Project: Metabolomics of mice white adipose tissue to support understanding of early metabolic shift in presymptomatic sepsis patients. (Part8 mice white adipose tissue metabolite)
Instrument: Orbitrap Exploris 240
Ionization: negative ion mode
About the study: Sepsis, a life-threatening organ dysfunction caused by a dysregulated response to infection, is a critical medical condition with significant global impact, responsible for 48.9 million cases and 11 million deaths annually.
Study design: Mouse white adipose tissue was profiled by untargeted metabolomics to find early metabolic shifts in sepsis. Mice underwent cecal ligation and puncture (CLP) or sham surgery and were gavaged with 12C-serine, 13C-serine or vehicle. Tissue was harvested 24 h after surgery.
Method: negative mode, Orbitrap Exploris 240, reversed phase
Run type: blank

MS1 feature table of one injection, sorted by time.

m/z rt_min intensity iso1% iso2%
778.710 12.73 2.9e4 - -
219.951 12.74 1.0e5 - -
672.780 12.74 4.9e4 - -
147.939 12.74 4.4e4 - -
556.720 12.74 3.8e4 - -
483.792 12.74 3.2e4 - -
214.926 12.74 3.1e4 - -
199.894 12.74 3.0e4 - -
328.891 12.75 3.0e4 - -
337.876 12.75 2.6e4 - -
102.934 12.76 7.9e4 - -
312.836 12.76 5.0e4 - -
259.872 12.76 4.6e4 - -
83.931 12.76 3.9e4 - -
187.873 12.76 3.5e4 - -
222.841 12.76 3.4e4 - -
246.908 12.76 3.2e4 - -
527.808 12.76 3.0e4 - -
199.851 12.76 2.9e4 - -
173.876 12.77 4.8e4 - -
305.870 12.77 3.9e4 - -
260.902 12.77 3.8e4 - -
285.853 12.77 3.7e4 - -
142.929 12.77 3.3e4 - -
579.813 12.77 3.1e4 - -
179.903 12.77 2.5e4 - -
219.951 12.78 1.2e5 - -
669.749 12.78 3.7e4 - -
372.901 12.78 3.6e4 - -
507.876 12.78 3.4e4 - -
418.846 12.78 3.3e4 - -
793.691 12.80 4.7e4 - -
284.878 12.80 4.0e4 - -
248.922 12.80 3.7e4 - -
860.677 12.80 3.4e4 - -
417.848 12.80 2.6e4 - -
667.705 12.80 2.5e4 - -
178.904 12.81 4.9e4 - -
117.000 12.81 4.2e4 - -
180.919 12.81 3.7e4 - -
519.779 12.81 3.4e4 - -
321.872 12.81 3.4e4 - -
538.826 12.81 3.1e4 - -
624.707 12.82 4.0e4 - -
154.974 12.82 3.5e4 - -
594.837 12.82 3.4e4 - -
526.774 12.82 3.2e4 - -
679.705 12.82 3.1e4 - -
174.961 12.82 2.6e4 - -
209.928 12.82 2.6e4 - -
388.890 12.82 2.4e4 - -
256.868 12.83 3.8e4 - -
276.896 12.83 3.5e4 - -
174.952 12.83 3.3e4 - -
553.876 12.83 2.9e4 - -
233.890 12.84 4.9e4 - -
450.842 12.84 4.2e4 - -
790.695 12.84 3.8e4 - -
766.695 12.84 3.5e4 - -
202.929 12.84 3.0e4 - -
611.717 12.84 2.7e4 - -
260.981 12.84 2.6e4 - -
186.114 12.84 2.5e4 - -
228.897 12.85 5.1e4 - -
535.807 12.85 4.0e4 - -
576.862 12.85 3.9e4 - -
414.851 12.85 3.4e4 - -
221.842 12.85 2.9e4 - -
342.825 12.85 2.7e4 - -
557.814 12.85 2.7e4 - -
525.771 12.85 2.5e4 - -
251.938 12.86 3.8e4 - -
437.814 12.86 3.8e4 - -
403.850 12.86 2.8e4 - -
538.801 12.87 3.9e4 - -
598.855 12.87 3.5e4 - -
172.894 12.87 3.5e4 - -
324.847 12.87 2.7e4 - -
474.781 12.88 4.1e4 - -
114.949 12.88 3.2e4 - -
130.940 12.88 2.8e4 - -
102.933 12.89 6.9e4 - -
452.923 12.89 3.0e4 - -
191.932 12.90 6.0e4 - -
212.921 12.90 5.7e4 - -
155.897 12.90 4.4e4 - -
344.864 12.90 3.2e4 - -
606.735 12.90 3.2e4 - -
540.797 12.90 2.5e4 - -
321.872 12.92 3.3e4 - -
597.789 12.92 2.9e4 - -
608.736 12.92 2.9e4 - -
472.812 12.92 2.7e4 - -
731.721 12.92 2.7e4 - -
146.884 12.92 2.7e4 - -
160.893 12.93 4.5e4 - -
147.935 12.93 4.2e4 - -
384.935 12.93 4.1e4 - -
517.779 12.93 4.0e4 - -
541.824 12.93 3.9e4 - -
285.853 12.93 3.1e4 - -
191.946 12.93 3.0e4 - -
582.882 12.93 2.5e4 - -
186.934 12.94 4.6e4 - -
165.844 12.94 4.5e4 - -
496.790 12.94 4.4e4 - -
527.808 12.94 3.3e4 - -
482.811 12.94 2.9e4 - -
340.203 12.94 2.7e4 - -
756.741 12.95 4.0e4 - -
525.772 12.95 2.7e4 - -
488.808 12.95 2.6e4 - -
511.828 12.96 6.5e4 - -
342.854 12.96 4.3e4 - -
333.865 12.96 3.6e4 - -
166.921 12.96 3.4e4 - -
402.851 12.96 3.3e4 - -
167.924 12.96 2.9e4 - -
75.009 12.96 2.6e4 - -
266.896 12.97 4.1e4 - -
343.893 12.97 3.1e4 - -
244.884 12.97 2.8e4 - -
337.875 12.97 2.8e4 - -
394.818 12.97 2.6e4 - -
417.849 12.98 3.6e4 - -
462.877 12.99 5.4e4 - -
189.940 12.99 3.4e4 - -
204.897 12.99 3.4e4 - -
214.926 12.99 2.9e4 - -
219.951 13.00 1.2e5 - -
355.849 13.01 3.7e4 - -
174.961 13.01 2.6e4 - -
454.135 13.02 9.6e4 - -
464.164 13.02 9.5e4 - -
456.132 13.02 6.5e4 - -
466.161 13.02 4.5e4 - -
102.934 13.04 8.2e4 - -
602.766 13.04 3.0e4 - -
174.926 13.05 4.9e4 - -
426.103 13.05 3.4e4 - -
318.891 13.05 3.1e4 - -
553.875 13.05 3.0e4 - -
157.863 13.06 3.6e4 - -
147.942 13.06 2.9e4 - -
418.846 13.06 2.7e4 - -
778.712 13.07 3.8e4 - -
250.884 13.07 3.8e4 - -
556.721 13.07 3.3e4 - -
314.848 13.07 3.1e4 - -
165.894 13.08 3.5e4 - -
156.895 13.08 3.3e4 - -
202.929 13.08 3.3e4 - -
608.736 13.08 3.0e4 - -
171.947 13.08 2.8e4 - -
114.949 13.08 2.8e4 - -
319.890 13.08 2.6e4 - -
116.907 13.08 2.5e4 - -
350.858 13.09 4.3e4 - -
690.750 13.09 4.2e4 - -
327.906 13.09 3.3e4 - -
235.827 13.09 3.1e4 - -
349.867 13.10 6.2e4 - -
325.906 13.10 4.6e4 - -
598.854 13.10 2.9e4 - -
209.928 13.10 2.7e4 - -
493.819 13.10 2.5e4 - -
179.903 13.10 2.4e4 - -
102.933 13.11 8.5e4 - -
290.890 13.11 3.6e4 - -
630.765 13.11 3.4e4 - -
744.783 13.11 2.5e4 - -
337.876 13.11 2.5e4 - -
256.921 13.12 3.8e4 - -
348.839 13.12 2.6e4 - -
220.945 13.13 2.7e4 - -
624.707 13.15 4.3e4 - -
451.808 13.15 3.9e4 - -
214.880 13.15 3.8e4 - -
407.879 13.15 3.7e4 - -
131.944 13.15 3.2e4 - -
328.890 13.15 3.1e4 - -
527.807 13.15 2.8e4 - -
674.775 13.15 2.5e4 - -
219.951 13.16 1.1e5 - -
191.932 13.16 5.3e4 - -
285.853 13.16 3.9e4 - -
260.902 13.16 3.2e4 - -
330.827 13.17 3.7e4 - -
576.862 13.17 3.3e4 - -
206.855 13.17 3.3e4 - -
541.823 13.17 3.3e4 - -
404.954 13.18 3.3e4 - -
403.850 13.19 3.2e4 - -
588.820 13.19 2.7e4 - -
540.797 13.19 2.6e4 - -
230.905 13.19 2.5e4 - -
178.904 13.20 3.7e4 - -
299.825 13.20 3.3e4 - -
538.826 13.20 3.2e4 - -
189.889 13.20 2.7e4 - -
